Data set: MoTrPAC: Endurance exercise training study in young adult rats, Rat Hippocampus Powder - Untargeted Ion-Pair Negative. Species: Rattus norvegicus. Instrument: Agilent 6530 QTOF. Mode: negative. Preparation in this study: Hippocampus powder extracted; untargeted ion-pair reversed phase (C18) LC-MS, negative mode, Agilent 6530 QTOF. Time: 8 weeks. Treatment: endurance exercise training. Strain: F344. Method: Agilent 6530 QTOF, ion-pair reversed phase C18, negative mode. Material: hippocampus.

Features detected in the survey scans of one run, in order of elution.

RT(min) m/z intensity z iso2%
15.63 1168.704 1.9e3 1 -
15.63 1124.678 1.2e3 1 -
15.63 812.587 1.1e3 - -
15.63 1080.654 1.0e3 - -
15.65 925.604 3.5e3 1 -
15.65 947.583 2.5e3 1 -
15.65 361.236 2.2e3 - -
15.65 640.387 1.7e3 - -
15.65 873.503 1.6e3 1 -
15.65 589.389 1.5e3 - -
15.65 957.632 1.4e3 - -
15.65 494.329 1.4e3 - -
15.65 868.562 1.2e3 - -
15.65 682.389 1.2e3 - -
15.65 132.924 1.1e3 - -
15.65 576.373 1.1e3 - -
15.65 520.312 9.8e2 - -
15.66 279.233 4.4e3 1 -
15.66 605.455 3.7e3 1 -
15.66 1142.119 3.7e3 1 -
15.66 571.336 3.1e3 - -
15.66 629.281 2.7e3 - -
15.66 1032.566 2.4e3 1 -
15.66 572.334 2.1e3 - -
15.66 1117.542 2.0e3 1 -
15.66 626.304 1.9e3 1 -
15.66 650.366 1.3e3 - -
15.68 972.165 4.6e3 1 -
15.68 1057.142 4.3e3 1 -
15.68 634.339 2.6e3 1 -
15.68 364.211 2.3e3 - -
15.68 699.384 1.1e3 1 -
15.68 491.323 1.1e3 - -
15.68 931.522 1.0e3 - -
15.68 399.323 1.0e3 - -
15.70 567.342 4.0e3 - -
15.70 564.366 2.5e3 1 -
15.70 568.357 2.4e3 - -
15.70 438.299 1.6e3 - -
15.70 965.530 9.9e2 - -
15.71 998.166 1.8e3 1 -
15.73 626.348 3.2e3 1 -
15.73 923.526 1.3e3 1 -
15.74 480.310 4.3e3 1 -
15.76 805.440 3.5e3 1 31
15.76 627.432 1.9e3 - -
15.76 565.289 1.3e3 - -
15.76 905.519 1.2e3 - -
15.76 713.297 1.1e3 - -
15.76 896.493 9.9e2 - -
15.78 540.367 3.1e3 1 -
15.78 739.419 1.0e3 - -
15.79 543.342 4.6e3 - -
15.79 840.285 3.8e3 - -
15.79 415.307 3.4e3 - -
15.79 952.404 2.9e3 1 -
15.79 464.313 2.5e3 - -
15.79 1095.217 2.2e3 - -
15.79 584.377 1.3e3 - -
15.79 628.317 1.2e3 - -
15.79 671.336 1.2e3 - -
15.79 771.437 1.1e3 - -
15.79 840.467 1.0e3 - -
15.81 1122.997 1.3e3 - -
15.83 474.978 1.1e3 - -
15.84 389.300 4.8e3 - -
15.84 596.357 2.7e3 1 31
15.84 414.226 1.9e3 - -
15.84 1054.349 1.2e3 - -
15.84 913.768 1.1e3 - -
15.86 329.249 4.2e3 1 -
15.86 1032.367 2.5e3 1 -
15.86 610.373 1.8e3 - -
15.86 390.309 1.4e3 - -
15.86 411.251 1.4e3 - -
15.88 611.371 2.8e3 1 -
15.88 701.399 2.3e3 1 -
15.88 566.381 1.8e3 - -
15.88 712.441 1.4e3 - -
15.88 450.300 1.2e3 - -
15.88 931.530 1.2e3 - -
15.88 433.334 1.1e3 - -
15.88 696.351 1.0e3 - -
15.89 1166.696 4.9e3 1 -
15.89 569.358 3.1e3 - -
15.89 907.530 2.3e3 1 37
15.89 877.500 1.7e3 1 44
15.89 755.447 1.3e3 1 -
15.89 546.317 1.2e3 - -
15.89 390.227 1.0e3 - -
15.89 970.346 9.8e2 - -
15.91 305.249 3.7e3 - -
15.91 715.415 3.7e3 1 20
15.91 800.392 1.4e3 - -
15.91 744.286 1.2e3 - -
15.93 574.335 1.8e3 - -
15.93 904.553 1.5e3 - -
15.93 874.507 1.0e3 - -
15.94 905.197 4.5e3 1 -
15.94 990.175 3.7e3 1 -
15.94 1160.131 2.6e3 1 -
15.94 552.352 2.5e3 - -
15.94 1150.694 1.9e3 1 -
15.94 1012.180 1.2e3 - -
15.96 1075.152 3.6e3 1 -
15.96 349.244 1.3e3 - -
15.96 729.294 1.2e3 - -
15.96 1103.695 1.2e3 1 -
15.98 562.313 4.2e3 1 -
15.98 562.355 3.0e3 - -
15.98 1088.651 2.8e3 1 -
15.98 1106.670 2.3e3 1 -
15.98 644.318 1.7e3 - -
15.98 437.267 1.2e3 - -
15.98 499.364 1.0e3 - -
15.99 1062.643 4.0e3 1 19
15.99 1003.672 3.8e3 1 17
15.99 749.360 1.9e3 - -
15.99 1059.668 1.8e3 1 -
15.99 1173.626 1.6e3 1 -
15.99 898.506 1.3e3 - -
15.99 1051.517 1.2e3 - -
16.01 1193.694 4.3e3 1 27
16.01 1018.618 4.0e3 1 26
16.01 1015.640 2.8e3 1 -
16.01 746.384 1.6e3 - -
16.01 611.526 1.5e3 - -
16.01 789.445 1.5e3 - -
16.01 834.338 9.9e2 - -
16.03 974.591 4.3e3 1 19
16.03 971.616 3.5e3 1 25
16.03 1022.648 1.7e3 1 -
16.03 1066.672 1.5e3 1 -
16.03 586.530 1.4e3 - -
16.03 1105.738 1.3e3 - -
16.03 831.360 1.1e3 - -
16.04 860.599 4.7e3 1 17
16.04 504.216 3.8e3 1 -
16.04 863.575 3.4e3 1 22
16.04 945.576 2.2e3 - -
16.04 508.340 2.1e3 - -
16.04 583.468 2.0e3 - -
16.04 568.364 1.9e3 - -
16.04 837.310 1.8e3 1 -
16.04 948.553 1.6e3 - -
16.04 630.388 1.2e3 - -
16.04 946.567 1.1e3 - -
16.04 592.170 1.1e3 - -
16.04 922.288 1.0e3 - -
16.04 758.535 9.9e2 - -
16.06 618.433 5.0e3 1 -
16.06 927.590 4.0e3 1 24
16.06 930.565 3.6e3 - -
16.06 501.242 2.8e3 - -
16.06 752.333 2.7e3 1 -
16.06 811.679 2.5e3 1 -
16.06 507.190 2.3e3 1 -
16.06 697.460 1.7e3 - -
16.06 700.435 1.7e3 - -
16.06 1123.811 1.3e3 1 -
16.06 1079.782 1.2e3 1 -
16.08 883.566 3.6e3 1 22
16.08 886.544 2.9e3 - -
16.08 506.326 2.3e3 1 -
16.08 975.645 2.3e3 1 -
16.08 978.624 2.1e3 1 -
16.08 589.194 2.0e3 - -
16.08 924.867 1.5e3 1 -
16.08 932.603 1.3e3 - -
16.08 510.167 1.3e3 - -
16.08 583.246 1.2e3 - -
16.09 425.188 3.7e3 1 -
16.09 931.620 2.9e3 - -
16.09 934.595 2.4e3 1 -
16.09 842.510 1.9e3 - -
16.09 437.144 1.7e3 - -
16.09 1132.684 1.2e3 - -
16.11 608.393 4.3e3 1 -
16.11 839.537 3.5e3 1 -
16.11 890.571 2.7e3 1 -
16.11 795.514 2.2e3 1 -
16.13 843.567 4.0e3 1 -
16.13 887.590 3.8e3 - -
16.13 1044.632 2.1e3 1 -
16.13 866.300 1.3e3 - -
16.13 751.485 1.2e3 - -
16.13 1041.659 1.2e3 1 -
16.14 449.323 3.4e3 1 -
16.14 846.539 2.5e3 1 -
16.14 790.584 2.3e3 - -
16.14 1000.605 1.9e3 1 -
16.14 997.630 1.6e3 1 -
16.14 644.447 1.2e3 - -
16.14 618.299 9.9e2 - -
16.16 799.542 2.9e3 1 -
16.16 609.487 2.0e3 - -
16.16 669.461 1.8e3 - -
16.16 732.453 1.8e3 - -
16.16 854.627 1.4e3 1 -
16.18 416.242 4.6e3 1 -
